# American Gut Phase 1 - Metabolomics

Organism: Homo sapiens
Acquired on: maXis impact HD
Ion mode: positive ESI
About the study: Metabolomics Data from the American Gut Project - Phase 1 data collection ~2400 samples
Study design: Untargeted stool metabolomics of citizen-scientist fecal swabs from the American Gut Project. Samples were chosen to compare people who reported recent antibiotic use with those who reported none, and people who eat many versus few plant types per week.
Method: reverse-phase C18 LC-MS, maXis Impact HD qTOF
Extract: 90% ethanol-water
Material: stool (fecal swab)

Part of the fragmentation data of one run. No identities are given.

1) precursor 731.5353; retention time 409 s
89.0595 = 4
133.0860 = 6
177.1119 = 3
255.2319 = 100
256.2355 = 18
257.2372 = 2
507.2753 = 3
713.5045 = 10
714.5076 = 3
731.5344 = 29

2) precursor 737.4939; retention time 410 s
735.4872 = 100
737.4941 = 10

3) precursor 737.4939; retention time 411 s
735.4878 = 100
737.4946 = 10

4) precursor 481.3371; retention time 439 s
89.0602 = 20
133.0854 = 13
177.1113 = 7
221.1402 = 2
239.2375 = 3
283.2625 = 100
284.2673 = 21

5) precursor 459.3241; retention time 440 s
89.0599 = 24
90.0631 = 3
95.0866 = 3
133.0857 = 23
134.0882 = 3
155.0991 = 4
175.0976 = 3
177.1102 = 10
199.1297 = 3
221.1453 = 2
239.2359 = 3
283.2625 = 100
284.2659 = 27
457.3553 = 6

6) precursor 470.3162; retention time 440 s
85.1020 = 3
89.0594 = 10
95.0854 = 4
109.1005 = 4
133.0858 = 12
166.0932 = 5
177.1135 = 3
188.1011 = 4
210.1181 = 4
239.2384 = 9
283.2629 = 100
284.2690 = 21
377.2139 = 4
470.3188 = 7

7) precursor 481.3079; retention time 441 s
85.1008 = 3
89.0606 = 11
95.0846 = 3
133.0864 = 16
155.0988 = 3
177.1117 = 3
178.1132 = 3
199.1221 = 3
239.2393 = 4
283.2626 = 69
284.2690 = 15
478.2876 = 3
478.8062 = 4
481.3072 = 100

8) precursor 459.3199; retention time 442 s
83.0857 = 3
85.1016 = 3
89.0599 = 33
90.0637 = 4
133.0869 = 24
155.1011 = 4
171.1380 = 3
177.1116 = 18
221.1361 = 4
239.2395 = 5
283.2632 = 100
284.2674 = 18
307.2682 = 4
456.7916 = 4

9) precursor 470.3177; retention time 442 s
81.0694 = 4
83.0863 = 4
89.0606 = 18
95.0865 = 6
133.0852 = 7
171.1345 = 6
177.1124 = 6
210.1168 = 4
239.1545 = 5
239.2357 = 4
283.2639 = 100
284.2654 = 16
322.3151 = 14
340.2175 = 4

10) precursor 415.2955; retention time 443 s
83.0871 = 5
85.1077 = 5
86.1033 = 3
89.0599 = 21
107.0707 = 4
109.1072 = 3
133.0851 = 43
134.0905 = 4
177.1130 = 18
235.2417 = 4
239.2348 = 8
283.2635 = 100
284.2648 = 18
355.2841 = 9

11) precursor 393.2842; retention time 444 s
83.0836 = 12
85.1024 = 10
89.0584 = 72
99.1193 = 7
133.0869 = 21
153.1581 = 9
177.1146 = 16
221.1378 = 13
239.2412 = 19
274.1709 = 10
283.2621 = 100
284.2315 = 9
309.1802 = 8
323.1609 = 8

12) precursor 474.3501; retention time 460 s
83.0870 = 5
89.0595 = 21
103.0402 = 5
115.0560 = 5
133.0846 = 16
137.1367 = 5
177.1148 = 8
178.1097 = 5
283.2670 = 17
309.2809 = 100
310.2833 = 5
334.3217 = 5
459.3681 = 5
471.3147 = 5

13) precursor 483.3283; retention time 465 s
86.0586 = 13
90.0663 = 7
117.0874 = 10
123.1205 = 8
155.0992 = 6
228.2045 = 10
233.1715 = 6
240.8261 = 7
302.9532 = 6
334.1725 = 6
480.5529 = 12
481.2691 = 7
481.3472 = 100
483.3307 = 59

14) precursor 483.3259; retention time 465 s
86.0597 = 7
99.0477 = 5
162.0992 = 6
175.1332 = 4
177.1126 = 5
260.1862 = 4
304.3095 = 5
351.7014 = 4
361.3156 = 4
363.1767 = 4
480.5469 = 4
481.2787 = 6
481.3498 = 100
483.3316 = 40

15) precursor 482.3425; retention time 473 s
80.0548 = 3
81.0698 = 4
89.0595 = 8
124.1186 = 3
133.0861 = 5
177.1105 = 3
267.2710 = 3
311.2954 = 100
312.2988 = 28
313.2967 = 3
343.3326 = 2
463.3855 = 3
480.5503 = 4
480.8052 = 3

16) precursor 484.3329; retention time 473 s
89.0589 = 5
95.0855 = 4
109.1003 = 5
115.1142 = 5
133.0835 = 4
144.0810 = 3
166.0908 = 7
177.1122 = 5
188.1029 = 9
267.2683 = 7
311.2952 = 100
312.3006 = 18
313.3131 = 3
481.2663 = 6

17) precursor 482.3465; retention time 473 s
81.0695 = 3
83.0856 = 5
85.1000 = 4
89.0590 = 8
109.1040 = 4
133.0885 = 8
173.1545 = 4
239.1519 = 4
267.2653 = 7
311.2944 = 100
312.2980 = 29
351.2045 = 5
377.2140 = 4
464.4010 = 6

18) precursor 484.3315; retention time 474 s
85.1012 = 5
89.0612 = 11
95.0858 = 4
133.0857 = 5
166.0901 = 3
166.1285 = 4
175.1324 = 3
177.1099 = 3
177.1682 = 3
221.1356 = 4
232.1302 = 4
267.2661 = 12
311.2943 = 100
312.2957 = 22

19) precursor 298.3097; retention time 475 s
87.0424 = 4
97.1040 = 6
107.0859 = 3
157.0990 = 4
165.1290 = 4
180.9605 = 3
235.8838 = 5
242.2502 = 4
255.9889 = 3
256.2015 = 6
256.2611 = 62
257.1073 = 3
257.2701 = 4
298.3123 = 100

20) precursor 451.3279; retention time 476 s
85.1038 = 7
89.0615 = 21
94.0769 = 5
95.0871 = 7
99.1147 = 4
133.0854 = 15
155.1049 = 6
161.9248 = 5
177.1099 = 11
249.2587 = 6
275.2333 = 5
311.2942 = 100
312.2989 = 6
313.2960 = 8

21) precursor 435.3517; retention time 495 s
83.0891 = 5
85.1047 = 4
98.9840 = 100
116.9999 = 7
147.0695 = 4
197.0079 = 4
213.0079 = 4
217.0129 = 4
235.2040 = 4
283.2667 = 5
311.3036 = 5
399.9897 = 4
419.3890 = 4
433.3106 = 8

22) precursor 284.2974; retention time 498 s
140.1041 = 8
167.1410 = 11
223.1921 = 7
239.1481 = 7
242.2526 = 10
259.8962 = 9
263.8587 = 8
265.2464 = 5
284.2968 = 100

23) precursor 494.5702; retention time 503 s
93.0668 = 6
98.9845 = 20
121.1040 = 11
125.1406 = 9
134.1119 = 6
147.1161 = 7
273.2553 = 8
284.2677 = 12
299.2547 = 12
311.2987 = 10
423.2657 = 9
474.3359 = 8
479.2109 = 8
494.5646 = 100

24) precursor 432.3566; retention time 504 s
81.0726 = 7
83.0494 = 8
98.9847 = 36
135.0853 = 13
152.0822 = 16
159.9778 = 6
164.0837 = 24
165.0893 = 14
189.0929 = 10
191.1065 = 100
219.1248 = 10
267.1730 = 7
430.3016 = 8
432.3621 = 32

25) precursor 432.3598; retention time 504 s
98.9834 = 46
135.0804 = 6
151.0730 = 11
152.0819 = 15
163.0740 = 8
164.0864 = 13
189.0890 = 17
191.1053 = 100
191.1849 = 5
192.1068 = 7
203.1069 = 6
414.3492 = 8
415.2646 = 5
432.3599 = 66

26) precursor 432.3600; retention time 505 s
85.0994 = 5
98.9838 = 67
109.1014 = 5
151.0756 = 13
152.0792 = 12
158.0774 = 5
164.0806 = 10
189.0862 = 16
191.1064 = 76
192.1098 = 16
203.0950 = 5
274.8022 = 8
414.3557 = 10
432.3603 = 100

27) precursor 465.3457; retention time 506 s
102.0617 = 18
133.0870 = 22
149.1308 = 16
157.1243 = 25
169.0500 = 16
209.0231 = 20
212.1563 = 20
225.0434 = 16
227.1976 = 100
267.1316 = 20
313.7658 = 16
403.1195 = 19
463.3051 = 15
463.3807 = 28

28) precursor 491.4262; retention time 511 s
89.0582 = 87
99.1171 = 18
125.1293 = 24
133.0858 = 81
239.1479 = 79
283.1729 = 28
297.2741 = 20
318.7864 = 21
416.2597 = 23
425.3466 = 32
447.3997 = 23
463.3141 = 28
489.2983 = 29
491.4258 = 100

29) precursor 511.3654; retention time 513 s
89.0610 = 6
115.0776 = 8
123.1135 = 6
141.0999 = 8
141.1690 = 11
227.1962 = 13
271.2757 = 7
332.2753 = 7
453.4475 = 8
490.4398 = 7
508.5462 = 46
509.3017 = 11
509.5457 = 31
511.3619 = 100

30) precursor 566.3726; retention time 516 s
87.0437 = 10
175.0984 = 8
175.1293 = 8
177.1127 = 8
227.1977 = 43
255.2187 = 8
282.2791 = 8
283.2620 = 22
310.3083 = 17
311.2880 = 6
327.3394 = 7
564.3843 = 9
564.4384 = 8
566.3727 = 100

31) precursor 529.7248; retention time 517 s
87.0429 = 8
97.1063 = 6
108.0856 = 9
115.0745 = 13
117.0906 = 100
137.1110 = 12
175.1307 = 58
176.1370 = 10
227.2008 = 19
233.1773 = 15
234.1733 = 9
339.3190 = 13
349.2585 = 6
527.3882 = 7

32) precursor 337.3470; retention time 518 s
79.0553 = 4
81.0702 = 6
83.0872 = 5
95.0863 = 5
97.0979 = 4
100.1172 = 4
123.1178 = 7
135.1183 = 4
267.2672 = 4
282.2855 = 4
319.2094 = 4
321.3333 = 4
322.2933 = 4
337.3487 = 100

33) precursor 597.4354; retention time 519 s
87.0448 = 4
115.1111 = 3
117.0532 = 2
117.0931 = 5
173.1554 = 4
175.1357 = 2
214.1590 = 2
227.1967 = 2
312.2963 = 3
339.3421 = 2
340.3337 = 2
594.4859 = 3
595.4086 = 2
597.4351 = 100

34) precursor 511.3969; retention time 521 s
89.0601 = 14
177.1193 = 6
183.1822 = 6
227.1996 = 55
228.2012 = 12
283.2749 = 7
284.0641 = 6
312.1819 = 7
439.3552 = 6
443.0100 = 6
471.0598 = 7
508.5426 = 63
509.5463 = 45
511.3998 = 100

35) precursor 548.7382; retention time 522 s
89.9348 = 12
115.0744 = 11
117.0905 = 80
157.1295 = 10
175.1338 = 100
176.1310 = 10
199.1674 = 11
204.1524 = 14
233.1736 = 69
234.1868 = 10
291.2244 = 10
311.2955 = 43
312.3017 = 12
494.0158 = 10

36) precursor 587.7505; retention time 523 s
83.0914 = 9
95.0866 = 9
117.0556 = 41
117.0905 = 34
175.1335 = 22
218.1454 = 11
233.1820 = 18
243.1751 = 12
255.2347 = 10
311.2969 = 14
345.3622 = 9
585.4313 = 100
585.6223 = 9
586.0608 = 17

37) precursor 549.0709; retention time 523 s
99.0803 = 29
115.0732 = 15
117.0904 = 64
146.1110 = 20
146.9778 = 10
175.1338 = 100
176.1351 = 16
178.1026 = 11
204.1531 = 31
227.2002 = 13
233.1765 = 39
269.2763 = 11
291.2167 = 13
349.2579 = 22

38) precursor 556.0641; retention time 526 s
81.0329 = 12
108.0836 = 9
117.0912 = 40
118.0962 = 8
175.1320 = 18
215.1456 = 12
227.2022 = 21
233.1746 = 19
234.1762 = 9
244.1620 = 9
273.1907 = 7
469.3127 = 7
553.4118 = 100
554.4122 = 30

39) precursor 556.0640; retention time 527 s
81.0305 = 32
99.0787 = 23
108.0861 = 17
117.0901 = 62
157.1036 = 17
175.1342 = 44
176.1355 = 17
186.1268 = 62
215.1445 = 25
233.1739 = 39
244.1709 = 17
291.2155 = 30
553.4127 = 100
554.4274 = 48

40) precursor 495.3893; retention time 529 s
98.9858 = 100
100.9930 = 7
137.1327 = 7
177.1128 = 6
189.1611 = 6
227.2007 = 11
267.1728 = 13
290.2473 = 8
373.3600 = 6
435.2694 = 6
435.3593 = 36
436.3832 = 7
437.3769 = 6
457.3431 = 9

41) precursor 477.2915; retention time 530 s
87.0440 = 2
97.1098 = 2
98.9842 = 100
116.9947 = 2
267.1718 = 14
268.1758 = 3
285.1758 = 3
309.1076 = 2
421.2290 = 3
435.3644 = 10
436.3582 = 3

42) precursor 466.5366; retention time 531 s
89.0599 = 3
133.0880 = 4
174.1415 = 4
177.1065 = 4
214.2463 = 5
224.0595 = 4
225.0436 = 5
225.2183 = 4
228.2104 = 4
269.1617 = 5
298.0765 = 5
305.1789 = 5
313.1967 = 4
466.5391 = 100

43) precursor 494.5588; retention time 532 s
87.0436 = 4
90.9647 = 4
98.9835 = 85
121.1041 = 5
155.0063 = 9
203.1187 = 4
239.1498 = 5
267.1736 = 7
311.1725 = 7
435.3672 = 10
436.3766 = 10
457.3424 = 7
492.5581 = 5
494.5648 = 100

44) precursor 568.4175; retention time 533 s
117.0903 = 100
166.0540 = 15
175.1334 = 59
199.1638 = 16
233.1769 = 56
281.2964 = 17
282.2784 = 67
283.2663 = 22
309.3391 = 21
310.3076 = 48
311.3164 = 29
327.3338 = 20
565.5727 = 53
566.5716 = 32

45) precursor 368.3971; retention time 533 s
125.1356 = 69
135.1172 = 81
144.1405 = 75
243.0207 = 97
245.9009 = 75
333.2159 = 100
349.3083 = 50
350.3255 = 69

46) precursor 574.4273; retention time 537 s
81.0309 = 17
99.0810 = 11
117.0909 = 100
175.1326 = 21
186.1238 = 44
215.1434 = 29
233.1740 = 24
244.1685 = 12
292.2316 = 12
313.2074 = 9
340.2395 = 11
447.2883 = 10
487.3263 = 9
571.4164 = 32

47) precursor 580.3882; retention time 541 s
89.0589 = 14
175.1346 = 17
227.2049 = 18
244.1672 = 19
247.8295 = 12
255.2322 = 36
282.2756 = 33
283.2619 = 18
311.2941 = 13
425.3366 = 11
561.4745 = 12
563.5475 = 12
578.3787 = 14
580.3889 = 100

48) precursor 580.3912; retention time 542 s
81.0305 = 11
101.0585 = 24
183.1390 = 12
223.1733 = 15
227.2030 = 28
253.1410 = 13
255.2302 = 23
282.2792 = 28
323.3032 = 12
324.2939 = 18
407.3897 = 13
578.4125 = 17
578.4854 = 15
580.3864 = 100

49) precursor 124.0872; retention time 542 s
87.3130 = 8
124.0867 = 100

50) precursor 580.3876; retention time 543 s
87.0417 = 17
99.0784 = 29
101.0596 = 28
117.0896 = 26
175.1342 = 16
266.2937 = 16
280.2640 = 19
282.2798 = 20
324.2894 = 16
394.2987 = 17
437.2846 = 16
487.3097 = 18
564.5266 = 19
580.3914 = 100

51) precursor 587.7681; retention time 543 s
87.0439 = 31
101.0591 = 17
117.0899 = 71
137.1108 = 20
146.1093 = 24
175.1323 = 100
176.1335 = 27
204.1565 = 31
233.1749 = 65
269.2236 = 14
291.2209 = 26
371.9647 = 14
475.1831 = 17
585.3952 = 26

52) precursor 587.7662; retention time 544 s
87.0435 = 27
101.0957 = 10
108.0834 = 15
115.0746 = 31
117.0902 = 100
146.1116 = 36
147.1167 = 9
175.1318 = 79
176.1344 = 13
204.1574 = 14
233.1751 = 46
291.2183 = 26
585.3951 = 27
585.5020 = 8

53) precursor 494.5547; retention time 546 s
86.1014 = 7
98.9834 = 100
99.9908 = 8
133.0854 = 6
151.0782 = 7
267.1687 = 10
270.3159 = 5
285.1860 = 6
381.0838 = 9
435.3618 = 26
441.8135 = 6
477.8340 = 5
481.5593 = 5
491.4930 = 6

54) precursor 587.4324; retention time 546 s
87.0449 = 10
99.0798 = 22
101.0975 = 17
115.0724 = 8
117.0921 = 100
118.0927 = 19
146.1113 = 16
175.1322 = 98
176.1342 = 17
199.1673 = 8
204.1537 = 21
233.1774 = 27
245.1384 = 7
585.4043 = 10

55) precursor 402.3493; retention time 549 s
81.0710 = 5
121.0679 = 5
137.0603 = 31
138.0651 = 14
163.0730 = 10
177.0880 = 24
178.0946 = 10
213.9971 = 4
291.2050 = 4
361.1508 = 5
385.2446 = 5
400.2391 = 7
400.3148 = 5
402.3496 = 100

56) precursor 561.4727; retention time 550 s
117.0911 = 6
227.2000 = 59
228.2050 = 14
281.2949 = 13
282.2802 = 78
283.2853 = 8
299.3115 = 7
309.3266 = 17
310.3120 = 100
311.3165 = 6
327.3400 = 9
367.3554 = 18
368.3630 = 11
559.3771 = 18

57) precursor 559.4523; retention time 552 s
87.0447 = 14
98.9844 = 6
124.0867 = 35
133.1057 = 7
199.1707 = 15
227.1983 = 100
255.2280 = 7
256.2430 = 7
283.2103 = 7
283.2617 = 15
311.2853 = 8
357.1755 = 6
418.0977 = 8
556.3727 = 10

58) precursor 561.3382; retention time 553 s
103.0768 = 7
117.0900 = 7
124.0889 = 38
227.2024 = 15
281.2926 = 15
282.2782 = 100
299.3071 = 18
309.3348 = 13
310.3093 = 84
327.3345 = 32
457.2784 = 8
558.4506 = 12
559.3831 = 59
559.4808 = 14

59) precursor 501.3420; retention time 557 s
81.0685 = 68
87.0435 = 76
117.0880 = 100
135.8677 = 57
136.0852 = 65
149.1299 = 51
379.3716 = 57
438.1472 = 43
457.2734 = 100
458.2776 = 49
460.3915 = 59
467.2714 = 59
499.3376 = 100
501.3443 = 92

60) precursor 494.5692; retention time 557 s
98.9845 = 100
113.1337 = 3
116.9949 = 3
261.1747 = 4
267.1659 = 8
413.3307 = 4
435.3571 = 20
436.3517 = 5
453.3324 = 3
454.3309 = 3
457.3427 = 3
466.3966 = 4
489.7555 = 3
494.5666 = 99

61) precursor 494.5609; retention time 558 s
98.9840 = 38
109.1017 = 2
236.2423 = 3
255.2258 = 3
268.1775 = 11
270.3109 = 2
385.7371 = 4
420.4017 = 2
429.9447 = 4
435.3771 = 3
436.3600 = 3
457.3416 = 3
479.5102 = 3
494.5643 = 100

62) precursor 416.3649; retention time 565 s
122.0741 = 3
123.0829 = 6
125.1353 = 2
135.0812 = 3
149.0971 = 3
150.0682 = 7
151.0750 = 76
152.0804 = 10
164.0863 = 3
177.0891 = 11
191.1051 = 15
205.1225 = 5
219.1380 = 2
416.3648 = 100

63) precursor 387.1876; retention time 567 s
129.0958 = 51
225.0429 = 23
321.2159 = 24
341.1931 = 48
371.2383 = 58
381.1216 = 34
384.9810 = 38
385.2572 = 100
385.3010 = 31
385.3493 = 25

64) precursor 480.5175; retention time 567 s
98.9861 = 46
116.9946 = 4
117.0881 = 4
175.1371 = 3
179.0638 = 3
256.2647 = 7
313.2825 = 4
355.2781 = 5
435.3634 = 10
437.3734 = 4
465.3877 = 5
467.3226 = 4
478.1047 = 4
480.5141 = 100

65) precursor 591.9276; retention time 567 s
133.0833 = 42
166.1256 = 45
171.1391 = 36
175.0224 = 49
233.1735 = 48
283.2596 = 51
310.3113 = 92
311.2982 = 100
312.3105 = 43
379.1866 = 37
439.8186 = 40
589.3496 = 60
589.4089 = 54
591.9269 = 63

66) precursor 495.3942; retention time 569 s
98.9838 = 100
116.9899 = 5
175.1530 = 6
177.1120 = 4
203.1320 = 3
229.0564 = 4
267.1810 = 5
283.1712 = 4
435.3610 = 9
436.3706 = 5
451.7081 = 4
457.3440 = 7
493.3521 = 4
493.5435 = 4

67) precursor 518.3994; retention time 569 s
84.0440 = 100
98.9851 = 13
179.1840 = 7
267.1706 = 23
270.3139 = 8
285.0210 = 8
435.3560 = 11
460.7987 = 8
467.2595 = 9
515.2069 = 7
515.3535 = 63
516.2682 = 9
516.3098 = 11
516.3559 = 73

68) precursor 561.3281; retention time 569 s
124.0860 = 21
142.1860 = 9
151.1456 = 9
175.1359 = 15
262.2576 = 11
264.2725 = 13
265.2799 = 9
281.3005 = 15
282.2802 = 27
309.3222 = 10
310.3121 = 31
311.3174 = 12
559.3828 = 100
561.3237 = 85

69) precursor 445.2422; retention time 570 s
79.0522 = 7
135.1245 = 7
149.1016 = 10
329.1926 = 7
337.1764 = 6
341.1865 = 8
360.0200 = 7
371.2281 = 8
399.2345 = 19
425.2952 = 7
442.3637 = 11
443.2912 = 67
443.3358 = 20
445.2430 = 100

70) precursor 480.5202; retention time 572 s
98.9850 = 37
100.9871 = 12
113.1322 = 8
124.9378 = 10
129.0685 = 7
242.2707 = 9
256.2637 = 20
257.2606 = 11
301.2758 = 7
361.3105 = 6
432.3602 = 5
435.3604 = 7
436.0471 = 5
480.5133 = 100

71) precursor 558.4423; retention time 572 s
87.0425 = 86
122.0945 = 34
124.0874 = 100
171.1373 = 38
175.1351 = 38
267.2728 = 38
281.1704 = 42
282.2787 = 47
283.2750 = 34
483.2945 = 36
511.3499 = 39
515.3135 = 95
523.2932 = 45
556.5219 = 45

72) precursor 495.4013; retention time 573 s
87.0432 = 8
89.0574 = 13
98.9843 = 100
116.9959 = 12
133.0602 = 10
196.1916 = 9
242.2991 = 15
267.1716 = 33
397.8981 = 10
435.3529 = 22
457.3320 = 11
493.2211 = 9
493.5051 = 9
493.5542 = 17

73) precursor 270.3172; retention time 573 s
75.0553 = 8
108.0419 = 5
214.1261 = 8
270.3182 = 100

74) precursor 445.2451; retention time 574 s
120.0788 = 13
149.0224 = 16
210.0199 = 14
250.1852 = 11
341.1985 = 16
357.1910 = 23
399.2503 = 18
401.2130 = 14
403.3799 = 11
406.3370 = 11
443.2496 = 32
443.2914 = 48
443.3394 = 100

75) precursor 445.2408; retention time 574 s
149.0246 = 11
152.9986 = 5
269.1647 = 5
273.1155 = 8
273.1653 = 7
359.0313 = 9
370.2421 = 9
374.0234 = 5
399.2431 = 27
400.2312 = 13
442.3193 = 6
442.5417 = 5
443.3380 = 49
445.2393 = 100

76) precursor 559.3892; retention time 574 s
87.0468 = 14
124.0870 = 47
134.9522 = 10
175.1308 = 10
178.1178 = 10
193.1577 = 10
250.2552 = 10
407.7106 = 9
515.3200 = 11
543.4128 = 10
556.4438 = 9
557.3588 = 12
557.4373 = 14
559.3863 = 100

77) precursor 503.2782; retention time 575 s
89.0611 = 7
99.0424 = 6
175.1007 = 7
177.1143 = 5
233.2226 = 5
279.2794 = 5
311.2960 = 7
399.2351 = 10
415.2304 = 9
422.3866 = 7
457.2810 = 20
500.4645 = 5
501.3464 = 6
503.2823 = 100

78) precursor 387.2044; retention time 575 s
81.0689 = 8
159.0672 = 8
223.0660 = 11
241.1031 = 6
339.3202 = 9
341.2055 = 12
342.1910 = 5
385.2608 = 30
387.2013 = 100

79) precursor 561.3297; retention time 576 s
124.0344 = 5
124.0869 = 20
133.0814 = 7
166.1055 = 6
282.2827 = 20
299.3061 = 11
310.3109 = 22
410.8342 = 8
449.2288 = 5
515.3255 = 6
542.3941 = 6
559.3837 = 90
559.4908 = 7
561.3239 = 100

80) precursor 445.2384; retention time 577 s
107.9651 = 8
111.1167 = 8
120.0865 = 8
136.0619 = 6
353.2464 = 10
359.0249 = 9
385.2304 = 9
399.2303 = 26
420.1328 = 6
428.3158 = 6
443.2379 = 7
443.2945 = 31
443.3347 = 61
445.2408 = 100

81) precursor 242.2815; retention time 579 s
85.0995 = 100
199.2204 = 14

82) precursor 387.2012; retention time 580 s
123.1141 = 6
149.1019 = 8
175.0941 = 5
283.1768 = 4
284.3226 = 4
299.0578 = 5
341.1995 = 10
385.1573 = 4
385.2462 = 27
385.2861 = 6
387.2008 = 100

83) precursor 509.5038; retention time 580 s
226.2128 = 11
253.2621 = 15
254.2499 = 100
255.2263 = 9
271.2700 = 26
272.2756 = 6
281.2921 = 29
282.2807 = 78
283.2813 = 14
299.3083 = 12
310.3095 = 18
430.9940 = 6
440.0254 = 7
509.5083 = 82

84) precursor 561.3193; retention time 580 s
227.1967 = 12
253.1375 = 6
281.2960 = 13
299.3187 = 7
310.3086 = 16
321.2841 = 10
395.3807 = 6
401.2547 = 11
515.3214 = 12
516.3336 = 7
549.8163 = 7
558.5222 = 8
559.3811 = 100
559.5179 = 15

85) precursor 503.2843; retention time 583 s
87.0461 = 4
117.0895 = 5
139.1492 = 5
160.0763 = 5
173.1228 = 11
309.2627 = 9
357.1945 = 5
400.2427 = 6
457.2759 = 10
458.2785 = 7
491.9131 = 6
501.2996 = 7
501.3400 = 15
503.2823 = 100

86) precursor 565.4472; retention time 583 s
255.2423 = 14
281.2968 = 18
282.2802 = 81
299.3079 = 22
310.3105 = 100
311.3173 = 19
327.3347 = 20
478.0135 = 16
507.2130 = 17
547.3283 = 13
562.3179 = 51
563.3297 = 34
563.3813 = 14
565.4465 = 59

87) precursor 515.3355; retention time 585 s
80.0488 = 39
87.0443 = 52
98.9812 = 100
131.0867 = 46
190.8994 = 48
222.2243 = 50
267.1744 = 61
309.1075 = 41
469.2894 = 41
480.7713 = 54
495.4186 = 43
512.2813 = 39
512.3715 = 41
513.3354 = 68

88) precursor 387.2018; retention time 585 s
177.0985 = 13
221.1515 = 5
236.9824 = 7
284.1519 = 6
289.2931 = 6
329.1438 = 7
341.1913 = 13
370.2412 = 8
371.2254 = 7
385.2642 = 23
387.1981 = 100

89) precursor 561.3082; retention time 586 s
124.0889 = 9
126.1027 = 5
241.0996 = 5
282.2777 = 9
286.3135 = 6
300.1581 = 6
310.3088 = 12
391.2522 = 7
515.3158 = 17
515.3605 = 7
516.3286 = 6
545.4867 = 5
559.3815 = 100
559.5306 = 12

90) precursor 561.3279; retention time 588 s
124.0859 = 14
267.2633 = 7
282.2787 = 14
302.3086 = 9
305.2711 = 6
310.3110 = 17
457.2759 = 10
515.0438 = 6
515.3185 = 8
516.3217 = 11
547.3375 = 7
559.3821 = 100
559.5159 = 24
561.3243 = 100

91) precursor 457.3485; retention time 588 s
121.0974 = 6
133.0860 = 6
134.0875 = 7
161.0406 = 5
243.1702 = 6
271.1507 = 8
289.1586 = 8
347.1497 = 5
348.8038 = 8
412.2705 = 5
415.2553 = 5
418.9947 = 5
454.4062 = 6
457.3423 = 100
